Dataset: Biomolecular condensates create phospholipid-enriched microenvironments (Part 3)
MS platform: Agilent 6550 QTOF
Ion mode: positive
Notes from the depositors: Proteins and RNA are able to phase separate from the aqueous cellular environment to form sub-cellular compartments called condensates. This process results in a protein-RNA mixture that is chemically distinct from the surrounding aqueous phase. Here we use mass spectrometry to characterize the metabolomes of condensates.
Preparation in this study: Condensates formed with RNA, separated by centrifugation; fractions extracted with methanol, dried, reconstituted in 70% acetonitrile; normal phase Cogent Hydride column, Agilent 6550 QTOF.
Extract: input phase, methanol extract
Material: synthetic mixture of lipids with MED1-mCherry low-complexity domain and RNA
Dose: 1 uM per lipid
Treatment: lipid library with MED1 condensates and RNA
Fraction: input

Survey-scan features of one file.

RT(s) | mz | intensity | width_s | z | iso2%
8 | 293.173 | 1.2e3 | 14 | - | -
8 | 385.271 | 1.1e3 | 6 | - | -
9 | 514.445 | 1.0e3 | 12 | - | -
11 | 395.315 | 1.3e3 | 21 | - | -
11 | 387.328 | 1.2e3 | 8 | - | -
12 | 469.441 | 1.5e3 | 6 | - | -
12 | 163.148 | 1.4e3 | 8 | - | -
12 | 452.413 | 1.2e3 | 7 | - | -
12 | 467.382 | 1.1e3 | 10 | - | -
12 | 469.402 | 9.4e2 | 5 | - | -
13 | 385.384 | 1.1e3 | 11 | - | -
13 | 444.331 | 1.1e3 | 18 | - | -
14 | 124.085 | 2.7e3 | 6 | - | -
14 | 102.092 | 2.4e3 | 21 | - | -
14 | 202.108 | 1.5e3 | 26 | - | -
14 | 472.399 | 1.4e3 | 17 | - | -
14 | 253.252 | 1.1e3 | 8 | - | -
15 | 116.107 | 1.5e3 | 17 | - | -
15 | 218.175 | 1.5e3 | 8 | - | -
15 | 554.511 | 1.3e3 | 21 | - | -
15 | 254.219 | 1.1e3 | 14 | - | -
15 | 457.370 | 9.6e2 | 11 | - | -
16 | 198.153 | 1.5e3 | 11 | - | -
16 | 147.117 | 1.4e3 | 13 | - | -
16 | 268.235 | 1.2e3 | 19 | - | -
16 | 184.140 | 1.1e3 | 9 | - | -
17 | 173.082 | 1.2e3 | 14 | - | -
17 | 177.127 | 1.2e3 | 7 | - | -
17 | 332.208 | 1.2e3 | 7 | - | -
18 | 329.287 | 2.3e3 | 18 | - | -
18 | 357.276 | 1.8e3 | 8 | - | -
18 | 500.428 | 1.6e3 | 5 | - | -
18 | 439.349 | 1.3e3 | 9 | - | -
18 | 292.229 | 1.1e3 | 7 | - | -
19 | 97.101 | 1.4e3 | 10 | - | -
19 | 314.199 | 1.3e3 | 12 | - | -
19 | 83.085 | 9.6e2 | 9 | - | -
20 | 307.226 | 1.8e3 | 21 | - | -
20 | 166.086 | 1.8e3 | 7 | - | -
20 | 159.157 | 1.5e3 | 11 | - | -
20 | 385.306 | 1.5e3 | 7 | - | -
20 | 429.374 | 1.4e3 | 9 | - | -
20 | 363.325 | 1.3e3 | 9 | - | -
20 | 280.191 | 1.1e3 | 8 | - | -
21 | 481.427 | 1.8e3 | 21 | - | -
21 | 277.215 | 1.4e3 | 15 | - | -
21 | 415.358 | 1.1e3 | 7 | - | -
23 | 469.403 | 1.4e3 | 11 | - | -
23 | 303.236 | 1.4e3 | 16 | - | -
23 | 359.298 | 1.4e3 | 15 | - | -
23 | 240.201 | 1.1e3 | 8 | - | -
23 | 415.322 | 1.1e3 | 6 | - | -
23 | 399.285 | 1.0e3 | 10 | - | -
24 | 208.134 | 1.8e3 | 22 | - | -
24 | 226.186 | 1.5e3 | 20 | - | -
24 | 453.366 | 1.3e3 | 8 | - | -
24 | 510.521 | 1.2e3 | 13 | - | -
24 | 312.220 | 1.1e3 | 24 | - | -
25 | 397.303 | 1.7e3 | 17 | - | -
25 | 407.387 | 1.7e3 | 27 | - | -
25 | 119.085 | 1.7e3 | 14 | - | -
25 | 385.311 | 1.7e3 | 9 | - | -
25 | 335.221 | 1.6e3 | 17 | - | -
25 | 260.150 | 1.2e3 | 10 | - | -
25 | 333.243 | 1.2e3 | 9 | - | -
25 | 181.086 | 9.3e2 | 11 | - | -
26 | 439.390 | 1.9e3 | 16 | - | -
26 | 441.407 | 1.8e3 | 8 | - | -
26 | 538.483 | 1.6e3 | 19 | - | -
26 | 387.291 | 1.2e3 | 9 | - | -
26 | 309.204 | 1.1e3 | 8 | - | -
26 | 184.137 | 1.1e3 | 7 | - | -
26 | 402.283 | 1.0e3 | 11 | - | -
26 | 481.397 | 1.0e3 | 9 | - | -
26 | 371.370 | 1.0e3 | 6 | - | -
27 | 455.386 | 1.9e3 | 17 | - | -
27 | 273.226 | 1.8e3 | 13 | - | -
27 | 43.017 | 1.7e3 | 9 | - | -
27 | 427.392 | 1.7e3 | 23 | - | -
27 | 425.334 | 1.6e3 | 25 | - | -
27 | 442.423 | 1.5e3 | 17 | - | -
27 | 145.086 | 1.5e3 | 7 | - | -
27 | 526.444 | 1.5e3 | 13 | - | -
27 | 295.190 | 1.5e3 | 15 | - | -
27 | 495.442 | 1.4e3 | 8 | - | -
27 | 421.366 | 1.2e3 | 7 | - | -
27 | 176.093 | 1.1e3 | 9 | - | -
27 | 472.432 | 1.0e3 | 10 | - | -
28 | 196.137 | 1.1e3 | 6 | - | -
29 | 401.345 | 1.5e3 | 22 | - | -
29 | 170.121 | 1.4e3 | 18 | - | -
29 | 409.330 | 1.3e3 | 13 | - | -
29 | 430.316 | 1.2e3 | 16 | - | -
30 | 111.044 | 1.8e3 | 26 | - | -
30 | 369.272 | 1.7e3 | 10 | - | -
30 | 419.313 | 1.6e3 | 12 | - | -
30 | 204.160 | 1.6e3 | 24 | - | -
30 | 484.468 | 1.5e3 | 21 | - | -
30 | 453.428 | 1.4e3 | 17 | - | -
30 | 282.249 | 1.4e3 | 7 | - | -
